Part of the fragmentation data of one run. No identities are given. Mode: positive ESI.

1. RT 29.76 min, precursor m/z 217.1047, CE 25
54.9703;7.0
108.9697;7.7
139.1693;6.8
202.0777;23.1
217.1046;100.0

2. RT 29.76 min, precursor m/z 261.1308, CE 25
58.2881;3.5
59.9652;3.3
78.3725;3.6
108.5011;4.0
173.5451;10.4
178.4678;4.0
202.0777;11.5
261.1310;100.0

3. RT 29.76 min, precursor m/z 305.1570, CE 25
78.0343;3.3
108.9131;3.8
135.8456;3.7
150.9394;4.6
202.0777;12.4
208.8614;4.2
305.1571;100.0

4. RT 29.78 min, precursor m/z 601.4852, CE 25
94.1138;0.8
197.0116;4.4
198.9909;2.6
202.0777;3.1
202.0939;1.0
213.0066;7.5
214.9859;6.6
229.0015;21.9
230.0013;1.5
230.9815;0.9
232.9960;3.9
236.0221;1.2
238.0019;2.4
247.0122;9.2
248.9913;2.3
252.0174;7.3
267.0899;5.5
281.1057;6.5
283.0852;3.2
297.1011;2.3
299.0803;2.2
322.0961;1.0
359.9633;1.1
451.8149;0.9
465.0833;0.9
465.9774;1.0
601.4861;100.0

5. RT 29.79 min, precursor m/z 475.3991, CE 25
91.9587;4.2
131.9731;4.2
153.0034;23.7
154.0028;6.6
155.0189;12.5
156.0182;6.0
161.8878;4.3
165.0909;4.6
171.0139;100.0
172.0137;16.9
173.0106;7.6
194.0291;5.2
202.0777;14.2
221.1022;17.9
223.1181;13.0
236.1410;4.7
239.1131;45.8
240.1147;5.3
241.1089;6.5
268.0650;4.8
391.3058;24.8
392.3084;15.4
412.7595;5.9
421.0771;4.4
435.2976;8.0
458.3931;7.7
475.4013;41.2

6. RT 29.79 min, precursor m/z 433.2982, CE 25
123.8743;2.2
150.9352;2.5
197.0120;4.6
198.9910;3.4
202.0777;6.0
213.0064;8.3
214.9857;9.7
229.0013;24.1
247.0129;4.2
267.0898;10.8
281.1057;12.5
283.0845;8.5
297.1004;5.6
299.0802;6.0
342.9986;2.3
351.1854;2.2
393.2976;94.1
433.2983;100.0

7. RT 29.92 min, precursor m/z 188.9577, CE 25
97.8868;2.2
106.9045;100.0
112.9725;2.1
147.9310;32.8
165.9417;8.1
188.9576;4.4

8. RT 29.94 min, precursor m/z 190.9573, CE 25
59.0492;2.6
106.9044;4.3
108.9042;100.0
118.1251;2.5
139.9286;2.5
149.9307;46.9
167.9414;11.5
185.0338;2.5
190.9574;10.7

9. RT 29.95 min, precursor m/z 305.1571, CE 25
83.0116;5.6
85.9017;5.7
105.0863;5.8
181.2233;6.0
202.0777;20.2
305.1571;100.0

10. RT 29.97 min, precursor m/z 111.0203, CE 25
55.9429;6.5
69.0448;100.0
97.0096;9.1
111.0203;9.3

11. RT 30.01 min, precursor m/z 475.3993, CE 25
70.0096;2.6
71.1048;2.6
100.9673;2.5
153.0031;4.4
153.1960;2.8
155.0190;17.5
171.0139;100.0
172.0137;5.3
177.1951;2.8
178.0350;6.7
194.0300;24.5
202.0777;9.7
223.1181;8.9
239.1129;41.1
246.1344;3.9
251.1070;3.1
262.1289;12.6
269.9413;3.1
391.3053;15.8
392.3088;5.0
407.3005;4.1
414.3202;4.3
433.2986;7.4
434.3008;5.3
475.3992;54.6

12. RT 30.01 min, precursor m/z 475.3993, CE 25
85.9165;8.6
153.0034;36.3
155.0191;20.2
171.0139;100.0
172.0133;12.4
173.0110;11.2
202.0777;27.8
219.0267;8.4
221.1022;20.5
223.1183;11.3
239.1128;24.9
240.1138;14.1
311.0224;8.7
391.3062;12.9
392.3098;12.9
475.4007;41.3

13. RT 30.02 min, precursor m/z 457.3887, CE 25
88.0758;42.9
111.8621;30.7
171.0140;34.3
202.0777;100.0
217.1572;30.1
231.8362;32.9
254.2028;37.1

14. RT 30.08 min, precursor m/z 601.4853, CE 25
141.0924;4.0
141.1368;4.3
145.1208;4.1
175.0724;4.3
197.0118;20.4
198.9911;10.6
202.0777;15.6
209.9867;5.0
213.0065;30.6
214.9857;25.8
229.0014;82.5
230.0013;10.2
232.9967;18.6
236.0219;10.5
238.0012;8.8
247.0122;29.5
248.9919;6.8
252.0178;18.8
256.0158;4.4
267.0900;17.4
271.9899;5.1
281.1056;24.1
282.1086;4.5
283.0844;11.4
297.1006;13.2
299.0797;10.9
306.1004;5.3
435.2777;4.9
487.3769;7.2
601.4874;100.0

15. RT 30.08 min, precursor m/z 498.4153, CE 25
153.0034;12.3
155.0191;7.6
171.0140;44.3
172.0138;2.9
194.0300;3.0
221.1024;13.6
223.1181;8.2
239.1129;26.0
240.1142;2.7
389.2900;2.5
391.3056;19.7
392.3077;4.1
407.3004;4.4
457.3891;14.3
458.3914;3.5
475.3991;100.0
476.4016;29.8

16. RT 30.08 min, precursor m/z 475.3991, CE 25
86.0768;7.7
100.1008;7.7
127.8540;6.9
128.9213;7.3
148.1597;7.9
150.9161;7.8
150.9364;8.9
150.9459;11.4
150.9527;8.0
153.0035;31.4
154.0026;16.4
155.0001;18.0
155.0189;25.2
156.0186;12.3
157.0157;11.6
171.0139;100.0
172.0135;54.2
172.0437;7.3
173.0107;66.7
173.0183;11.9
202.0777;25.5
205.7828;8.1
214.1714;8.3
239.1126;14.6
240.1141;8.7
241.1101;8.1
269.0954;7.6
392.3066;9.8
393.3115;9.1
409.3093;7.3
445.1708;8.0
445.8589;8.5
458.3911;10.4

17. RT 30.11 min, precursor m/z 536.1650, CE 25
88.0485;7.9
91.0574;10.7
167.0553;23.4
202.0777;26.7
234.7865;7.8
259.9261;8.5
274.1250;8.2
284.8593;9.9
299.0620;100.0
300.0624;17.1
359.0305;13.8
370.8967;8.0
415.0364;14.3
503.1070;29.5
504.1088;17.6
519.1391;25.8
526.1515;8.2
536.1669;38.8

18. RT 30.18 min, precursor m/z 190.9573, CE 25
62.9399;2.9
90.9267;2.8
108.9042;100.0
123.8682;2.9
126.8476;3.0
149.9306;50.6
163.8293;3.1
167.9411;7.9
176.7945;2.7
190.9572;5.6

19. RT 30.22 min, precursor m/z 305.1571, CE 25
65.0065;4.3
79.0224;4.5
92.8992;4.4
150.9080;4.7
150.9283;5.2
150.9380;5.5
202.0777;14.8
228.0924;4.8
305.1572;100.0

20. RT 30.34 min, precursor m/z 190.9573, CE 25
64.0490;2.9
92.0984;2.9
93.1143;3.0
108.9041;100.0
133.8787;3.1
149.9307;59.6
150.9110;3.2
150.9176;3.3
150.9308;4.4
150.9375;5.3
150.9572;3.3
167.9411;6.5

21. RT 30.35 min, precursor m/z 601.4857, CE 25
86.8735;0.7
150.9280;0.9
150.9369;0.9
150.9643;0.7
183.1919;0.8
196.9756;0.8
197.0116;5.0
198.9908;3.3
202.0777;2.4
210.9910;0.8
213.0065;10.2
214.0066;1.3
214.9859;11.5
215.9854;0.9
217.0001;0.8
223.8257;0.8
229.0015;31.3
230.0020;3.6
230.9804;1.6
232.9966;2.2
247.0117;3.8
265.7452;0.8
267.0901;3.4
267.9149;0.9
269.0930;0.8
281.1058;5.6
282.1053;1.3
283.0847;4.5
297.1004;2.5
299.0795;2.3
354.4387;0.8
435.2793;1.0
482.3666;0.7
484.0874;0.9
487.3752;1.0
601.4861;100.0

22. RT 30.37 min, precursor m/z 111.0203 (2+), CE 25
54.5711;5.6
69.0448;100.0
69.6557;6.4
79.8193;5.3
87.2784;6.1
88.0043;17.8
88.3097;5.7
115.9639;10.0
117.4310;5.1
117.7711;5.2
120.7876;5.7
132.7142;6.1
142.1156;6.9
150.9380;7.4
173.5469;6.9
177.6678;6.1
202.0777;19.9

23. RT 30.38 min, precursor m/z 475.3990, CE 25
153.0031;3.4
155.0189;17.2
171.0138;100.0
172.0135;4.7
178.0350;6.6
194.0299;24.0
202.0777;2.4
223.1182;2.7
239.1130;17.9
240.1142;2.4
262.1293;3.4
391.3069;5.1
407.3015;2.5
475.4016;29.3

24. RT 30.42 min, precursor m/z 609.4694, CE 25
109.0117;1.0
111.9313;0.8
197.2299;1.0
202.0777;2.7
363.3197;1.0
530.4178;0.8
609.4695;100.0

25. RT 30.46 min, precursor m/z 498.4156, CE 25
153.0034;2.9
155.0190;16.1
171.0139;92.8
172.0137;5.5
178.0350;5.6
194.0299;23.2
223.1180;5.9
239.1129;32.6
240.1140;2.9
246.1337;2.4
262.1290;7.6
391.3056;14.1
392.3076;3.5
407.3006;4.5
414.3213;3.8
457.3902;3.5
475.3994;100.0
476.4018;31.4
498.4155;5.2

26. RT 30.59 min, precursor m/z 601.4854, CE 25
86.9477;2.7
108.8588;3.2
146.8477;2.9
197.0116;10.3
198.9915;5.7
202.0777;10.6
213.0063;19.7
214.0060;5.2
214.9857;13.8
229.0015;54.8
230.0015;11.6
230.2595;3.2
230.9988;3.6
232.9962;10.6
236.0223;4.9
238.0020;5.0
247.0122;16.9
248.0123;3.8
252.0173;13.2
267.0904;9.7
268.0918;4.3
281.1059;13.2
282.1061;6.5
283.0854;7.0
284.0872;3.3
297.1005;8.5
299.0788;6.3
377.3870;3.4
435.2776;3.3
595.2029;3.1
601.4854;100.0

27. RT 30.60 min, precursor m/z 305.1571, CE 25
66.0161;5.7
88.1054;4.7
150.9271;7.6
150.9371;7.3
188.8371;6.1
189.2092;5.4
202.0777;16.0
218.8037;4.5
305.1573;100.0

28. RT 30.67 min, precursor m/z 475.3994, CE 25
95.1324;1.8
153.0037;1.9
155.0187;7.7
171.0139;45.6
172.0133;3.0
178.0345;2.3
194.0300;9.4
202.0777;5.7
239.1131;17.0
262.1285;3.1
281.9662;2.0
391.3068;7.4
407.3022;3.9
433.2993;2.3
434.3013;3.1
457.3907;4.2
475.4012;100.0

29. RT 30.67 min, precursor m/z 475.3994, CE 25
137.0084;3.9
138.0083;2.8
153.0035;33.0
154.0031;5.6
155.0006;4.1
155.0188;18.6
171.0139;100.0
172.0137;19.1
173.0109;5.8
194.0301;5.6
202.0777;9.1
210.8619;3.0
221.1021;10.9
223.1181;6.0
239.1129;19.7
240.1155;5.3
241.1093;4.1
391.3069;7.4
392.3085;7.5
431.7944;2.8
458.3939;4.8
475.4002;26.0

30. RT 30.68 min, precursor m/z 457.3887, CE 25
98.0531;28.3
150.9096;35.8
150.9253;33.0
150.9345;46.6
150.9427;30.8
150.9506;38.1
153.9560;31.7
159.8714;32.0
202.0777;100.0
239.7586;29.9
247.1590;31.6
265.2224;34.6
286.1071;30.2
301.9572;31.9
309.3708;31.9
373.0100;36.3
377.3845;32.6
387.9520;32.5

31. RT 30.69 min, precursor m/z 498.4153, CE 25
137.0086;4.5
153.0034;31.9
154.0026;2.0
155.0190;20.0
171.0139;100.0
172.0138;5.8
194.0300;5.0
202.0777;3.0
221.1024;15.1
223.1180;9.3
239.1129;26.0
240.1151;3.8
262.1288;2.2
389.2904;3.0
391.3058;19.3
392.3083;4.5
407.3005;3.1
457.3893;13.0
458.3922;5.1
475.3996;85.9
476.4019;25.0

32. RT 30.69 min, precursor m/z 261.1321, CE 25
90.9072;4.3
150.9352;6.2
150.9457;4.2
150.9538;5.7
179.0732;4.9
202.0777;15.3
261.1310;100.0

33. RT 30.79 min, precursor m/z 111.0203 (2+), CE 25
69.0448;100.0
70.8378;5.7
97.0097;14.6
102.3427;5.6
108.5173;11.9
108.9771;5.5
111.0206;6.9
115.7472;4.6
119.9182;4.8
133.9752;5.3
149.8473;5.5
173.5473;8.1
202.0777;17.7
215.3084;5.6

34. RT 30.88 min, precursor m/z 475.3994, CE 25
69.0335;1.8
153.0033;3.8
155.0189;9.3
171.0138;78.1
172.0134;5.3
178.0348;3.7
194.0299;19.2
202.0777;5.2
223.1186;8.9
228.7941;1.9
239.1130;37.3
240.1130;3.6
246.1340;2.9
262.1293;10.1
267.1331;1.7
302.0661;1.6
361.0654;1.8
391.3069;22.2
392.3098;4.9
406.4525;1.7
407.3020;6.2
408.3044;2.1
414.3224;2.5
433.3006;1.8
434.3040;2.9
457.3919;3.1
475.4018;100.0

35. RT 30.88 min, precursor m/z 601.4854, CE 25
83.9566;0.6
108.0191;0.6
158.8512;0.6
159.8994;0.6
161.8944;0.7
197.0116;3.7
198.9907;1.5
202.0777;1.7
213.0065;5.2
214.9859;4.1
229.0015;15.7
230.0016;1.0
230.9804;0.6
232.9970;0.8
247.0120;3.2
267.0901;5.0
281.0687;0.8
281.1057;9.0
282.1056;1.1
283.0848;4.5
284.0848;0.8
297.1004;4.3
298.1024;0.7
299.0797;3.2
351.1847;1.3
374.4305;0.6
384.2791;0.7
435.2778;2.4
436.2791;0.6
437.2005;0.6
449.2931;1.7
451.2719;0.7
474.4506;0.7
487.3766;1.2
519.3729;1.0
601.4861;100.0

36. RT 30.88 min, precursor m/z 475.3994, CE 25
77.9808;3.3
104.8603;3.8
150.0933;3.7
150.9324;5.1
153.0033;22.4
153.9642;3.5
154.0022;5.0
155.0191;20.0
171.0139;91.4
172.0136;12.5
173.0110;9.6
202.0777;12.1
207.9420;4.0
221.1026;7.5
223.1182;5.8
239.1130;14.8
240.1136;6.6
268.9227;4.1
391.3057;8.7
392.3070;6.4
457.3896;11.5
458.3928;15.9
459.3943;5.5
475.4005;100.0

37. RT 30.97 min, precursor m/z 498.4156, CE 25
137.0086;4.8
153.0034;27.1
154.0029;4.1
155.0190;17.7
156.0186;3.8
171.0139;100.0
172.0137;15.5
173.0108;6.4
194.0298;5.1
202.0777;2.6
221.1024;16.8
222.1036;5.1
223.1181;12.5
224.1191;3.4
239.1129;35.8
240.1143;11.9
241.1104;2.5
262.1288;3.2
390.2933;3.0
391.3056;22.3
392.3080;15.3
393.3047;3.7
407.3013;4.5
408.3027;3.5
414.3214;2.0
457.3896;11.9
458.3917;10.8
459.3893;2.3
475.3995;80.8
476.4020;81.4
477.4014;22.5

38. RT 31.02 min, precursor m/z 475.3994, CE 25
70.9976;2.3
92.1048;2.4
155.0190;16.3
171.0139;100.0
172.0135;7.0
178.0352;3.2
194.0298;24.1
202.0777;8.4
223.1178;5.9
239.1129;30.2
240.0961;2.5
240.1126;2.4
248.1064;2.3
262.1289;5.5
316.1729;2.9
351.3810;2.3
377.7609;2.5
391.3061;9.6
407.3033;2.8
423.0891;3.1
434.2992;2.7
475.3997;96.6

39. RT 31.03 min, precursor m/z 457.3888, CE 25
88.0757;39.1
104.0274;31.5
147.8711;27.3
150.9311;42.7
150.9374;53.4
202.0777;100.0
211.0435;28.1
214.7648;28.2
291.9553;31.9
335.2084;28.8
405.0312;29.9

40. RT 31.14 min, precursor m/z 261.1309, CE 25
102.0704;6.5
114.0290;6.4
144.9746;5.6
202.0777;20.2
261.1311;100.0

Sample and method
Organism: Homo sapiens
Mass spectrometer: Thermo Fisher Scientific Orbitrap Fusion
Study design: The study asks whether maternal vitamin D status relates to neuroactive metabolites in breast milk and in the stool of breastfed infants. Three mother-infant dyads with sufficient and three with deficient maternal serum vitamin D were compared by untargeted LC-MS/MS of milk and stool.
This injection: clinical group: maternal vitamin D deficient (25-D <20 ng/mL); material: breast milk; extract: methanol; sample source: Maternal Breast Milk MS Ionization; vitamin d status: Low
Dataset: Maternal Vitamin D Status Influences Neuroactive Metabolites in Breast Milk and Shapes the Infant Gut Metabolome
